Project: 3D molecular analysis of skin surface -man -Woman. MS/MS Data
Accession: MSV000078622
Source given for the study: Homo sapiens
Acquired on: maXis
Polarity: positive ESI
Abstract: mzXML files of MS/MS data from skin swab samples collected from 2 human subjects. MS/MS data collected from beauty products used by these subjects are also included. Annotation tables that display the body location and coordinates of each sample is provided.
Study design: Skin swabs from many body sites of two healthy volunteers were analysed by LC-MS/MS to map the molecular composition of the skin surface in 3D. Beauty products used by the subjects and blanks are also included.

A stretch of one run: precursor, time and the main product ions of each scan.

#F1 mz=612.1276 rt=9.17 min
129.986;3684|132.990;5350|158.972;10000|229.805;3420|270.982;3597|309.887;3684|328.227;3420|333.180;3684|338.961;3772|373.079;3772|379.121;4122|396.810;3420|406.952;6667|419.995;3597|442.888;3597|445.307;3420|474.936;6840|540.796;4211|546.395;5612|592.341;3947|609.369;4386|609.380;4211|609.403;4650|609.413;3684|609.935;4911|609.995;3859|610.071;4386|610.383;5878

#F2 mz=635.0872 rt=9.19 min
131.104;1287|158.963;1691|215.066;1691|226.950;2979|252.872;1103|294.935;1250|329.389;1140|362.927;10000|363.928;2133|368.814;1287|371.198;1729|413.363;1177|415.230;1471|430.913;7461|432.917;1177|447.922;1287|498.887;2500|500.910;1287|543.929;1140|545.354;1360|567.429;1360|593.266;1729|600.416;1471|603.399;1765|631.457;1654|632.124;1250|633.120;2832|633.431;2390

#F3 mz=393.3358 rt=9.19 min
77.036;8149|174.994;6297|226.215;10000|226.949;8703|227.960;7594|238.927;8332|305.671;2407|323.966;8149|327.103;8891|328.977;7035|349.098;7777|373.102;7035|375.408;8891|376.071;3334|377.284;4074|391.147;7035|391.230;9257|393.334;8891

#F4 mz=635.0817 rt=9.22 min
137.129;1262|158.964;1229|186.085;1262|200.950;1295|226.950;10000|270.975;1395|294.941;2825|329.014;1495|336.935;2026|362.931;3887|363.938;1329|378.944;1495|381.287;1329|428.919;1462|430.912;7075|498.909;1329|525.368;1295|565.753;1295|566.904;1561|567.311;1395|632.111;2225|632.439;2126|632.784;1395|632.839;1462|633.104;2856|633.220;1628|633.412;2659|633.457;1760

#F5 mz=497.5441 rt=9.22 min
84.962;1015|121.148;1160|135.001;754|158.963;1102|174.945;870|195.146;1015|226.951;10000|226.982;2087|228.951;1189|236.985;1566|257.270;1276|289.748;1102|294.947;1826|295.093;1246|301.878;1130|305.147;1043|362.924;1333|363.830;1508|409.180;812|441.291;870|447.060;899|457.145;986|457.401;841|458.938;1189|495.244;1043|495.346;870|495.825;754|495.865;1536

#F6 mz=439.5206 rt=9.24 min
151.122;2559|173.081;1848|226.952;2180|269.043;853|275.108;1659|289.924;2037|368.876;1470|374.242;948|393.919;1375|435.932;1185|437.051;1375|437.197;1185|437.236;10000|437.371;2607|437.512;711|437.816;758

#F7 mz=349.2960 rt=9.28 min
218.055;2857|220.938;4283|226.952;4640|260.146;3690|297.181;6070|346.142;5357|347.172;5713|347.201;10000

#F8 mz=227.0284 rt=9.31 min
90.987;1617|98.960;2451|115.053;2500|116.952;1765|126.966;1520|141.073;2549|143.957;1863|145.959;1765|156.073;1814|158.965;10000|159.972;2793|168.872;1666|184.087;735|189.980;1274|195.093;1863|196.103;1666|208.043;1814|212.112;1569

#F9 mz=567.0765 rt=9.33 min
128.888;2314|149.918;1747|151.033;1354|156.934;1965|158.959;1310|158.979;1791|184.887;1791|187.054;1398|221.141;1791|226.950;9478|228.964;1528|255.272;2140|294.943;4412|331.102;2052|345.009;1965|362.925;10000|364.965;1965|386.130;1528|430.920;2184|440.170;2314|496.310;1616|516.484;1833|561.548;1484|563.874;1747|564.328;1484|564.928;2402|565.378;1703|565.504;1747

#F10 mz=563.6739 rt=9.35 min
101.095;1898|127.148;2084|173.081;1759|175.134;3704|176.138;1898|184.889;1898|195.218;1805|197.228;1898|216.919;2222|226.952;10000|255.268;4167|256.274;1805|258.192;2593|272.940;2222|294.938;5000|307.144;1713|313.309;6064|314.305;1991|325.662;2177|362.925;6992|363.947;2268|382.986;1713|430.918;6157|430.965;2268|497.371;1759|560.399;1898|561.251;2825|561.409;5928

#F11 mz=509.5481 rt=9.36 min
112.960;1964|119.089;3035|199.003;357|226.952;2620|236.886;2739|265.967;2142|266.974;1846|306.889;1548|308.886;1846|316.004;2024|324.912;1786|342.822;1964|350.851;655|371.168;2678|395.289;2559|424.127;1846|445.802;1548|451.830;2798|503.116;1846|505.479;1608|507.187;1131|507.327;10000|507.754;2620|507.807;3035

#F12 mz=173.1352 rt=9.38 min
106.903;7755|113.043;10000|117.044;7348|165.016;8775|171.097;4081

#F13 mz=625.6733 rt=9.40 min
135.004;4182|156.035;3635|175.129;3818|184.884;4092|226.946;4182|254.237;3818|270.982;3455|298.936;4456|336.953;3909|340.964;3364|355.937;3909|362.922;4092|420.884;6636|420.999;3728|421.089;4182|422.887;3274|430.915;3455|432.925;3364|510.421;3635|521.947;3635|538.495;4910|558.836;3364|566.898;2910|587.253;4819|600.636;5181|623.220;3818|623.382;10000|624.065;3455

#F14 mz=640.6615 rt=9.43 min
132.988;7313|136.954;6570|265.958;5673|283.265;6122|300.997;7313|311.298;6870|320.880;7163|336.935;8061|371.169;6122|402.115;6122|405.927;6720|430.900;6720|437.179;5673|499.918;5673|504.854;5972|504.904;6421|505.856;5823|506.837;5823|566.757;10000|569.313;6421|585.963;8659|606.904;5972|608.076;5823|613.391;7313|626.369;7313|637.387;6570|638.398;5673|638.900;7463

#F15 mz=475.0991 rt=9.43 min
135.008;2737|137.006;5366|146.915;1895|158.969;4631|184.893;4106|202.989;3474|226.940;2842|232.862;2632|270.000;3684|270.976;6948|294.939;4106|306.894;3474|311.126;4421|336.928;2947|338.954;3579|339.324;1473|404.924;2842|406.954;4211|407.102;3052|407.949;3369|430.949;3684|448.757;5366|457.392;3369|459.394;4631|472.246;5156|472.899;2842|473.197;3579|473.340;10000

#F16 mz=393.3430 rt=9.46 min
139.963;5714|172.812;10000|181.095;4286|222.853;5714|226.952;2143|256.964;9290|294.181;6963|323.154;8571|367.391;4465|391.198;8216|391.333;4286|391.368;3571|391.482;2323|391.719;2500

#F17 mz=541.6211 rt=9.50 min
135.002;4658|184.884;3978|200.956;5115|201.955;4773|270.977;10000|287.146;6818|294.812;4093|295.041;5227|336.938;4888|345.010;3636|403.736;4093|404.256;5000|405.934;3636|406.950;8297|438.152;6930|447.901;5227|453.180;3863|458.954;4546|475.173;5911|534.982;5342|538.439;3751|538.587;4431|538.943;4319|539.247;4093|539.283;5342|539.327;3978|539.385;4888|539.437;4093

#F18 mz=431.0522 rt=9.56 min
76.064;793|131.850;683|158.966;947|161.018;727|194.011;1146|220.962;705|226.844;374|226.952;10000|228.159;396|228.742;441|228.956;969|236.165;308|242.772;617|267.329;837|290.154;705|294.938;1300|311.301;815|315.185;815|329.154;1013|362.927;903|362.981;1322|395.405;374|417.256;749|428.232;617|429.212;595|429.241;1057|429.314;2269

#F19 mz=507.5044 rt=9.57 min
135.010;10000|140.047;9447|210.083;6300|226.949;5184|259.130;6484|262.914;6668|302.722;6668|381.318;5925|389.815;5184|408.379;8519|437.234;7781|437.916;6484|438.241;7406|439.153;8150|439.232;7406|439.875;5925|442.864;5372|442.907;9078|443.990;6484|451.383;8703|456.542;5741|459.215;8150|465.792;7037|467.799;7037|469.328;6853|504.315;9078|505.334;7591|505.847;6110

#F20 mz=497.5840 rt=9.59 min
158.963;759|184.073;893|223.985;982|226.209;982|226.952;10000|227.951;982|228.958;1295|236.938;1138|240.109;737|292.977;826|293.987;870|294.943;2455|329.082;870|331.953;1161|343.865;848|355.998;982|362.928;1161|363.181;648|430.909;1428|431.023;759|452.033;870|467.768;714|473.249;982|475.408;1027|476.431;848|483.374;692|492.074;648|495.283;893

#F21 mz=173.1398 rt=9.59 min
115.100;2794|133.073;7944|139.986;5885|143.880;5000|158.969;5000|164.186;6913|171.092;10000

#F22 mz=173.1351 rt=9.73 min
91.019;7801|117.971;8803|146.094;7402|147.120;6401|148.974;7602|153.134;7801|166.132;7801|171.061;10000

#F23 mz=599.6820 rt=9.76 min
158.962;3667|174.787;2866|195.001;4600|198.871;2467|226.953;6934|247.919;3333|255.225;2534|289.145;2333|297.287;3467|329.244;2866|331.157;2600|362.929;2333|379.900;2333|425.403;3333|430.909;3533|460.862;2400|462.875;2467|464.922;3867|531.211;3000|539.234;3333|579.325;3467|596.380;10000|596.484;2534|597.018;2734|597.316;5332|597.361;2467|597.390;2866|597.475;4534

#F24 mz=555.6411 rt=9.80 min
136.912;3363|146.958;2920|158.966;4425|209.261;3363|226.956;10000|265.970;4159|280.878;2833|284.907;3894|293.872;2565|306.906;3363|313.188;4955|352.899;5486|372.909;3629|374.894;3718|385.196;3008|406.956;3363|429.008;3186|434.880;3186|435.420;3363|456.255;4159|469.947;3008|510.977;2743|537.160;3894|552.353;4514|552.648;2655|553.242;2743|553.319;2743|553.431;5751

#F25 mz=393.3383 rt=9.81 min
119.985;2000|130.099;1200|149.930;6602|158.966;6003|226.951;7600|256.966;10000|307.974;4401|324.994;6802|325.220;7600|326.998;4800|329.247;8404|349.841;4202|358.282;6602|386.239;3800|391.166;3401|391.244;5801

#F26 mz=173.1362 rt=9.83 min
105.072;7859|133.073;9286|142.891;8812|148.977;10000|158.095;8812

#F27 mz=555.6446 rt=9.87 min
128.038;5264|154.066;8945|218.914;5087|243.122;10000|272.927;5965|280.046;7016|352.890;6492|353.058;2807|361.160;8071|372.907;6843|401.940;4386|407.110;5965|430.912;7016|431.110;2807|448.875;5087|467.231;6315|467.270;5787|469.919;3683|472.925;4559|474.944;3683|521.748;4736|530.510;7366|552.317;9645|552.358;9118|553.309;8244|553.370;7016|553.405;5614|553.647;6315

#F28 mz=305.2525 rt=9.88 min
135.920;3414|143.023;7196|151.034;2684|172.099;2807|189.997;1342|220.764;2684|227.243;2684|233.771;3782|236.009;5000|248.766;732|263.265;3537|280.323;3172|281.897;3782|303.103;10000|305.250;5368

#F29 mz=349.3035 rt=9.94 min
160.135;4030|220.178;5806|280.975;7741|308.848;806|309.208;10000|314.951;7578|343.271;6612|347.137;6931|347.208;7901

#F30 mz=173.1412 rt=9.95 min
80.063;6730|131.072;7500|136.122;7500|144.076;6348|158.976;10000|161.121;6539

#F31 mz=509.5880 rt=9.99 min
139.112;2515|144.050;3533|150.094;2515|153.171;2694|187.006;1796|226.946;2874|257.132;2575|261.193;2694|263.976;1556|306.897;1856|307.978;3053|323.969;2515|381.803;2215|382.682;838|425.723;2035|437.228;1497|468.375;2394|471.347;1556|505.954;3292|507.190;2275|507.291;2394|507.329;10000|507.801;1975

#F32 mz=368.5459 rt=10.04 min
97.032;6854|100.987;3335|118.131;8150|285.251;7224|301.232;2407|310.305;5559|320.851;6669|325.924;7409|329.241;10000

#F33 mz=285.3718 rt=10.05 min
82.062;10000|93.987;6035|97.083;3275|103.077;4826|104.083;7414|109.097;6551|121.099;8273|180.985;6551|192.183;8793|201.006;2932|201.184;5000|216.208;5864|216.893;10000|233.211;6551|247.168;7586|283.151;7066|283.238;5864|283.265;6551

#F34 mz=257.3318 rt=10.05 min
110.151;7338|122.922;6446|131.006;8892|132.113;7559|157.128;6446|168.056;9784|201.153;10000|201.181;6667|209.195;8671|220.211;8225|239.204;7559|255.170;7779|255.271;8225

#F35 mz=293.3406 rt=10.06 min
100.077;656|107.074;629|122.097;656|142.120;670|156.981;559|158.965;377|160.134;10000|161.138;2710|189.948;670|193.120;475|197.809;447|206.007;433|225.011;615|237.156;531|241.756;573|260.766;656|273.215;684|274.171;643|291.199;433

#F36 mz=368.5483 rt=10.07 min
83.053;1136|166.946;2500|301.203;10000|329.248;7273|329.295;5455

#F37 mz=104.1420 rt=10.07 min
104.106;10000

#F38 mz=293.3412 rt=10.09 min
98.105;1904|119.998;1571|142.068;2620|158.966;4143|159.077;667|160.131;10000|161.135;2476|164.008;476|179.975;524|206.087;2428|226.952;2428|273.220;2190|291.140;1952

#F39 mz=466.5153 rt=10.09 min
125.135;923|173.076;6615|184.887;6615|197.972;4770|226.958;6460|326.737;5385|330.234;5075|333.947;4770|344.796;5385|366.918;5075|380.898;5845|394.345;3845|397.289;4000|401.162;5230|412.353;5540|426.442;923|455.819;6305|463.776;5690|463.805;10000|464.127;5690|464.237;5075|464.285;4615

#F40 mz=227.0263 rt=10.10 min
118.972;6001|143.962;4942|158.966;10000|161.967;5295|163.972;3649|164.036;2118|167.142;4236|169.043;4236|182.087;3177|185.112;4470|186.979;3764|204.031;2354|225.154;4942
